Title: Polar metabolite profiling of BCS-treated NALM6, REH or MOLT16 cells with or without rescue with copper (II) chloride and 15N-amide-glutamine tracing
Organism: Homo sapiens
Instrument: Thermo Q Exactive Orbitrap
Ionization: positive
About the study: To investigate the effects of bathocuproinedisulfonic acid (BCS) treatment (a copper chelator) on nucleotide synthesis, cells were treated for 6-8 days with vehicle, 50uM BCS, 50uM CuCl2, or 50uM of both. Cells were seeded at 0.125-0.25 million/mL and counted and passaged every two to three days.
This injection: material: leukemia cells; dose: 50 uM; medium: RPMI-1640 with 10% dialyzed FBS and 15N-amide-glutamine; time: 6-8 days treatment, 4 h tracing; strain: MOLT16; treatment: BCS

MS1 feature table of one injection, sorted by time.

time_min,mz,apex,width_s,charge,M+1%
1.79,84.285,4.2e5,20,-,-
1.79,738.539,4.1e5,22,-,-
1.79,664.457,3.5e5,20,-,-
1.79,87.063,3.1e5,20,-,-
1.79,800.610,3.1e5,19,1,51
1.79,87.511,3.0e5,23,-,-
1.79,84.619,2.9e5,23,-,-
1.79,81.618,2.8e5,26,-,-
1.79,87.623,2.8e5,23,-,-
1.79,752.515,2.8e5,9,-,-
1.79,81.393,2.6e5,32,-,-
1.79,88.289,2.4e5,25,-,-
1.79,86.950,2.2e5,22,-,-
1.79,167.034,2.1e5,10,-,-
1.79,184.070,2.1e5,26,-,-
1.79,87.175,2.0e5,19,-,-
1.79,740.555,2.0e5,15,-,-
1.79,842.577,1.7e5,15,-,-
1.79,85.174,1.6e5,9,-,-
1.82,728.519,7.8e5,20,1,42
1.82,772.542,7.5e5,13,1,35
1.82,795.567,5.8e5,19,-,-
1.82,773.619,5.0e5,12,1,66
1.82,81.506,4.2e5,20,-,-
1.82,466.175,3.2e5,12,-,-
1.82,354.336,3.0e5,13,-,-
1.82,764.552,2.7e5,28,-,-
1.82,742.534,2.6e5,15,-,-
1.82,576.410,2.4e5,17,-,-
1.82,79.841,2.3e5,22,-,-
1.82,125.000,2.1e5,12,-,-
1.82,496.421,2.0e5,10,-,-
1.82,84.732,2.0e5,29,-,-
1.82,444.032,1.8e5,10,-,-
1.82,453.369,1.4e5,19,-,-
1.84,352.320,5.3e5,23,-,-
1.84,704.520,4.8e5,22,-,-
1.84,727.541,2.3e5,37,-,-
1.86,336.325,4.2e5,16,-,-
1.86,352.159,4.1e5,10,-,-
1.86,312.325,3.2e5,16,-,-
1.86,690.537,2.5e5,22,-,-
1.86,401.340,2.4e5,23,-,-
1.86,295.189,2.4e5,16,-,-
1.86,446.992,2.2e5,87,-,-
1.89,476.005,2.2e5,28,-,-
1.89,313.142,1.8e5,7,-,-
1.91,124.092,3.6e5,19,-,-
1.91,327.007,3.0e5,37,-,-
1.91,329.004,2.8e5,47,-,-
1.91,373.174,2.0e5,38,-,-
1.91,237.112,1.6e5,7,-,-
1.91,126.094,1.6e5,16,-,-
1.94,475.087,4.4e5,19,-,-
1.94,105.034,4.3e5,34,-,-
1.94,441.126,3.8e5,19,-,-
1.94,650.437,3.6e5,19,-,-
1.94,421.317,3.3e5,17,-,-
1.94,284.069,3.1e5,28,-,-
1.94,717.558,2.9e5,29,-,-
1.94,556.302,2.7e5,15,-,-
1.94,755.570,2.7e5,41,-,-
1.94,554.286,2.7e5,18,-,-
1.94,678.465,2.4e5,13,-,-
1.94,209.154,2.2e5,47,-,-
1.94,388.211,2.2e5,25,-,-
1.94,620.433,1.9e5,16,-,-
1.94,558.317,1.6e5,6,-,-
1.94,139.062,1.5e5,13,-,-
1.96,701.554,7.8e5,29,1,41
1.96,118.065,6.2e5,34,-,-
1.96,243.182,5.3e5,13,-,-
1.96,369.350,3.0e5,28,-,-
1.96,689.554,2.8e5,22,-,-
1.96,705.522,2.5e5,23,-,-
1.96,818.636,2.4e5,12,-,-
1.96,78.174,1.9e5,38,-,-
1.96,733.586,1.8e5,9,-,-
1.96,477.084,1.6e5,16,-,-
1.96,127.106,1.6e5,29,-,-
1.99,101.035,1.9e5,93,-,-
1.99,206.140,1.8e5,38,-,-
1.99,97.064,1.5e5,29,-,-
1.99,136.040,1.5e5,9,-,-
1.99,195.138,1.4e5,10,-,-
1.99,84.044,1.3e5,13,-,-
1.99,387.192,1.3e5,10,-,-
1.99,128.071,1.1e5,12,-,-
2.01,312.100,4.2e5,22,-,-
2.01,502.293,2.7e5,15,-,-
2.01,309.226,2.4e5,23,-,-
2.01,378.986,1.9e5,37,-,-
2.01,169.145,1.9e5,31,-,-
2.01,152.101,1.8e5,29,-,-
2.01,171.124,1.7e5,23,-,-
2.01,501.116,1.6e5,15,-,-
2.01,169.072,1.5e5,23,-,-
2.01,276.195,1.5e5,31,-,-
2.03,264.078,7.1e5,18,-,-
2.03,522.356,6.3e5,19,1,25
2.03,470.068,5.5e5,19,-,-
2.03,544.341,3.0e5,15,-,-
2.03,572.334,2.9e5,15,-,-
2.03,675.538,2.7e5,29,-,-
2.03,266.075,2.6e5,16,-,-
2.03,460.203,2.5e5,125,-,-
2.03,211.170,2.5e5,41,-,-
2.03,400.341,2.0e5,21,-,-
2.03,113.108,1.8e5,32,-,-
2.03,199.120,1.8e5,20,-,-
2.03,205.159,1.5e5,29,-,-
2.06,176.071,6.0e5,25,-,-
2.06,251.185,4.3e5,19,-,-
2.06,813.679,2.2e5,54,-,-
2.06,702.536,2.0e5,10,-,-
2.06,127.098,1.7e5,32,-,-
2.08,115.050,2.1e5,23,-,-
2.08,147.092,1.8e5,131,-,-
2.08,111.067,1.7e5,19,-,-
2.11,124.092,3.9e5,13,-,-
2.11,163.133,2.0e5,72,-,-
2.11,313.142,1.5e5,40,-,-
2.11,211.097,1.4e5,19,-,-
2.13,358.367,2.7e5,53,-,-
2.13,231.135,1.5e5,10,-,-
2.13,476.306,1.4e5,12,-,-
2.16,216.196,2.0e5,49,-,-
2.16,309.126,1.6e5,15,-,-
2.16,741.523,1.5e5,25,-,-
2.16,180.175,1.5e5,21,-,-
2.16,192.139,1.4e5,25,-,-
2.16,742.571,1.3e5,13,-,-
2.16,473.083,1.2e5,15,-,-
2.18,229.199,2.9e5,65,-,-
2.18,108.056,1.9e5,31,-,-
2.18,432.279,1.9e5,21,-,-
2.18,100.087,1.8e5,22,-,-
2.18,100.051,1.8e5,9,-,-
2.18,302.243,1.7e5,22,-,-
2.18,401.205,1.5e5,10,-,-
2.18,219.135,1.4e5,10,-,-
2.18,237.169,1.3e5,19,-,-
2.21,198.186,3.2e5,37,-,-
2.21,343.294,2.3e5,16,-,-
2.21,410.325,1.5e5,10,-,-
2.21,208.170,1.4e5,15,-,-
2.21,163.112,1.4e5,23,-,-
2.23,348.063,2.9e5,22,-,-
2.23,388.253,2.1e5,15,-,-
2.23,181.159,1.1e5,10,-,-
2.25,236.047,1.0e5,10,-,-
2.28,212.165,5.0e5,19,-,-
2.28,344.226,3.0e5,18,-,-
2.28,230.175,2.1e5,18,-,-
2.28,193.144,1.9e5,50,-,-
2.28,242.175,1.2e5,22,-,-
2.30,193.159,1.9e5,26,-,-
2.30,650.437,9.6e4,12,-,-
2.33,300.200,3.5e5,35,-,-
2.33,214.180,2.8e5,60,-,-
2.33,427.094,1.5e5,9,-,-
2.33,284.294,1.4e5,53,-,-
2.35,283.174,3.2e5,15,-,-
2.35,157.136,1.4e5,12,-,-
2.35,516.009,1.3e5,9,-,-
2.35,144.982,1.3e5,18,-,-
2.38,222.032,4.0e5,13,-,-
2.38,219.057,1.3e5,7,-,-
2.38,721.504,1.1e5,7,-,-
2.40,238.082,6.5e5,18,-,-
2.40,196.097,2.1e5,19,-,-
2.40,180.102,1.0e5,6,-,-
2.40,224.029,9.9e4,7,-,-
2.43,445.051,4.1e5,10,-,-
2.43,198.149,2.7e5,12,-,-
2.43,256.175,2.3e5,21,-,-
2.43,123.100,1.6e5,91,-,-
2.43,302.195,1.3e5,13,-,-
2.48,195.077,8.0e5,7,-,-
2.48,149.071,7.4e5,21,-,-
2.48,123.067,6.0e5,7,-,-
2.48,195.088,4.6e5,13,-,-
2.48,207.088,2.3e5,10,-,-
2.48,177.066,1.9e5,6,-,-
2.48,130.061,1.7e5,85,-,-
2.50,470.068,7.3e5,6,-,-
2.50,197.104,7.3e5,6,-,-
2.50,141.077,6.8e5,7,-,-
2.50,208.119,6.7e5,7,-,-
2.50,131.082,6.2e5,6,-,-
2.50,209.104,6.0e5,7,-,-
2.50,117.066,6.0e5,16,-,-
2.50,220.119,5.8e5,7,-,-
2.50,102.066,5.5e5,7,-,-
2.50,168.113,5.4e5,9,-,-
2.50,206.104,5.3e5,7,-,-
2.50,114.066,5.2e5,15,-,-
2.50,191.093,5.2e5,7,-,-
2.50,168.077,4.9e5,7,-,-
2.50,158.093,4.9e5,9,-,-
2.50,182.093,4.8e5,12,-,-
2.50,184.108,4.8e5,7,-,-
2.50,164.082,4.7e5,9,-,-
2.50,145.097,4.4e5,7,-,-
2.50,205.109,4.3e5,9,-,-
2.50,218.104,4.1e5,7,-,-
2.50,211.119,4.0e5,7,-,-
2.50,232.119,4.0e5,9,-,-
2.50,207.124,3.9e5,7,-,-
2.50,150.066,3.7e5,7,-,-
2.50,172.108,3.6e5,7,-,-
2.50,223.119,3.5e5,6,-,-
2.50,204.125,3.4e5,15,-,-
2.50,180.088,3.4e5,7,-,-
2.50,250.129,3.4e5,9,-,-
2.50,236.114,3.4e5,7,-,-
2.50,224.114,3.2e5,10,-,-
2.50,178.098,3.2e5,9,-,-
2.50,101.107,3.1e5,7,-,-
2.50,177.077,3.1e5,51,-,-
2.50,171.088,3.0e5,7,-,-
2.50,221.103,2.9e5,9,-,-
2.50,259.129,2.9e5,6,-,-
2.50,222.135,2.9e5,12,-,-
2.50,247.130,2.9e5,10,-,-
2.50,121.076,2.8e5,39,-,-
2.50,238.130,2.8e5,9,-,-
2.50,199.119,2.8e5,13,-,-
2.50,169.072,2.8e5,12,-,-
2.50,210.099,2.8e5,7,-,-
2.50,245.114,2.7e5,6,-,-
2.50,233.114,2.6e5,7,-,-
2.50,139.062,2.6e5,7,-,-
2.50,222.099,2.6e5,9,-,-
2.50,196.109,2.6e5,10,-,-
2.50,248.114,2.6e5,10,-,-
2.50,100.087,2.5e5,21,-,-
2.50,262.129,2.4e5,13,-,-
2.50,246.134,2.4e5,10,-,-
2.50,182.104,2.4e5,7,-,-
2.50,216.124,2.3e5,15,-,-
2.50,141.085,2.3e5,41,-,-
2.50,157.097,2.3e5,7,-,-
2.50,244.119,2.1e5,10,-,-
2.50,100.051,2.0e5,24,-,-
2.50,146.093,2.0e5,39,-,-
2.50,230.103,1.9e5,10,-,-
2.50,203.104,1.9e5,12,-,-
2.50,198.088,1.8e5,9,-,-
2.50,229.119,1.8e5,9,-,-
2.50,136.051,1.8e5,40,-,-
2.50,212.114,1.8e5,19,-,-
2.50,210.135,1.8e5,40,-,-
2.50,151.087,1.7e5,50,-,-
2.50,231.135,1.6e5,9,-,-
2.50,157.109,1.6e5,34,-,-
2.50,212.150,1.6e5,31,-,-
2.50,136.062,1.5e5,26,-,-
2.50,191.129,1.4e5,41,-,-
2.50,130.087,1.4e5,10,-,-
2.57,208.170,1.2e5,16,-,-
2.57,168.066,1.1e5,27,-,-
2.57,211.097,8.5e4,12,-,-
2.60,169.097,2.9e5,42,-,-
2.60,142.123,1.1e5,50,-,-
2.60,281.139,9.6e4,13,-,-
2.62,173.201,2.1e5,102,-,-
2.62,461.358,2.1e5,118,-,-
2.62,208.016,1.8e5,16,-,-
2.62,302.242,1.6e5,46,-,-
2.62,234.098,1.1e5,27,-,-
2.62,328.109,1.0e5,10,-,-
2.65,138.092,2.2e5,44,-,-
2.65,444.379,2.1e5,97,-,-
2.65,366.074,1.9e5,19,-,-
2.65,169.145,1.6e5,50,-,-
2.65,312.114,1.3e5,18,-,-
2.65,815.630,1.3e5,13,-,-
2.65,722.507,1.2e5,13,-,-
2.65,215.103,1.1e5,6,-,-
2.65,199.145,1.1e5,43,-,-
2.65,325.102,1.1e5,16,-,-
2.65,194.082,9.4e4,10,-,-
2.67,369.350,9.9e4,12,-,-
2.70,97.064,1.5e5,49,-,-
2.70,343.294,9.2e4,7,-,-
2.72,124.092,3.0e5,52,-,-
2.72,168.123,2.2e5,15,-,-
2.72,294.053,1.5e5,21,-,-
2.72,340.112,1.4e5,39,-,-
2.72,155.107,1.1e5,10,-,-
2.72,523.079,1.1e5,9,-,-
2.75,298.096,2.3e5,28,-,-
2.75,170.045,1.9e5,25,-,-
2.75,468.974,1.2e5,27,-,-
2.75,139.123,1.2e5,40,-,-
2.75,702.536,1.1e5,18,-,-
2.77,431.035,3.5e5,31,-,-
2.77,124.083,3.3e5,42,-,-
2.77,124.091,2.7e5,15,-,-
2.77,130.086,2.5e5,50,-,-
2.77,98.048,1.2e5,16,-,-
2.80,100.076,1.7e5,50,-,-
2.80,102.091,1.2e5,132,-,-
2.80,299.086,1.1e5,9,-,-
2.85,337.102,2.1e5,53,-,-
2.85,227.066,1.9e5,22,-,-
2.85,212.114,1.3e5,24,-,-
2.85,197.093,1.1e5,37,-,-
2.85,132.077,9.8e4,16,-,-
2.85,445.051,9.1e4,15,-,-
2.87,178.159,1.2e5,49,-,-
2.89,137.071,5.2e5,67,-,-
2.89,203.093,1.5e5,12,-,-
2.89,226.130,1.2e5,27,-,-
2.89,188.056,1.1e5,13,-,-
2.89,235.119,1.0e5,18,-,-
2.89,428.372,8.9e4,19,-,-
2.92,208.155,1.5e5,27,-,-
2.92,100.039,1.1e5,15,-,-
2.92,133.061,9.8e4,12,-,-
2.92,171.077,9.7e4,13,-,-
2.94,102.055,3.6e5,62,-,-
2.94,76.039,2.5e5,34,-,-
2.94,90.055,1.3e5,72,-,-
2.94,128.107,1.2e5,152,-,-
2.94,104.090,1.1e5,19,-,-
2.94,355.062,1.0e5,10,-,-
2.97,134.081,2.4e5,18,-,-
2.97,256.092,2.0e5,15,-,-
2.97,183.077,1.3e5,33,-,-
2.97,167.155,1.1e5,30,-,-
2.97,277.140,1.0e5,15,-,-
2.97,234.077,9.9e4,24,-,-
2.97,203.104,8.9e4,9,-,-
2.99,170.118,1.9e5,88,-,-
2.99,475.073,1.3e5,18,-,-
2.99,289.054,1.2e5,18,-,-
2.99,190.098,9.4e4,7,-,-
2.99,442.352,8.5e4,10,-,-
3.02,245.114,1.3e5,16,-,-
3.02,98.048,1.2e5,22,-,-
3.02,263.124,1.1e5,16,-,-
3.02,227.114,1.1e5,25,-,-
3.02,247.130,1.1e5,12,-,-
3.02,313.142,1.1e5,31,-,-
3.02,246.134,9.5e4,18,-,-
3.02,761.987,9.5e4,18,-,-
3.02,188.129,8.6e4,22,-,-
3.04,402.356,2.5e5,47,-,-
3.07,202.181,9.3e4,28,-,-
3.07,175.090,7.2e4,16,-,-
3.09,332.330,2.3e5,61,-,-
3.09,138.055,1.2e5,27,-,-
3.09,271.093,1.0e5,21,-,-
3.12,156.066,1.3e5,105,-,-
3.12,468.974,7.0e4,9,-,-
3.14,304.299,6.5e5,49,1,22
3.14,146.981,8.8e4,7,-,-
3.14,216.087,8.1e4,7,-,-
3.17,313.102,7.5e5,18,1,13
3.17,132.066,1.8e5,34,-,-
3.17,268.959,1.7e5,42,-,-
3.17,276.195,9.8e4,16,-,-
3.17,281.139,8.7e4,18,-,-
3.17,732.585,7.2e4,7,-,-
3.19,430.388,1.3e5,25,-,-
3.22,124.092,3.1e5,45,-,-
3.22,774.631,8.1e4,13,-,-
3.24,755.570,9.8e4,16,-,-
3.27,325.102,1.1e5,35,-,-
3.29,498.880,2.2e5,38,-,-
3.29,303.070,1.4e5,12,-,-
3.29,163.112,1.1e5,52,-,-
3.29,107.061,9.3e4,16,-,-
3.29,502.244,7.8e4,13,-,-
3.31,113.090,1.3e5,79,-,-
3.31,164.067,1.1e5,50,-,-
3.31,484.901,9.2e4,15,-,-
3.34,316.065,8.8e4,18,-,-
3.36,218.066,2.7e5,19,-,-
3.39,482.905,5.4e5,41,1,17
3.39,910.847,4.2e5,20,-,-
3.39,243.112,2.2e5,16,-,-
3.39,721.503,1.7e5,63,-,-
3.41,142.050,2.0e5,29,-,-
3.41,288.070,1.5e5,16,-,-
3.41,96.056,1.3e5,79,-,-
3.41,102.128,1.0e5,69,-,-
3.44,474.009,7.9e5,35,-,-
3.44,165.077,7.9e5,7,-,-
3.44,194.104,7.2e5,6,-,-
3.44,141.077,6.3e5,7,-,-
3.44,127.087,6.2e5,32,-,-
3.44,123.067,5.8e5,7,-,-
3.44,183.088,5.7e5,7,-,-
3.44,197.104,5.7e5,6,-,-
3.44,175.098,5.7e5,7,-,-
3.44,191.093,5.6e5,6,-,-
3.44,220.119,5.6e5,7,-,-
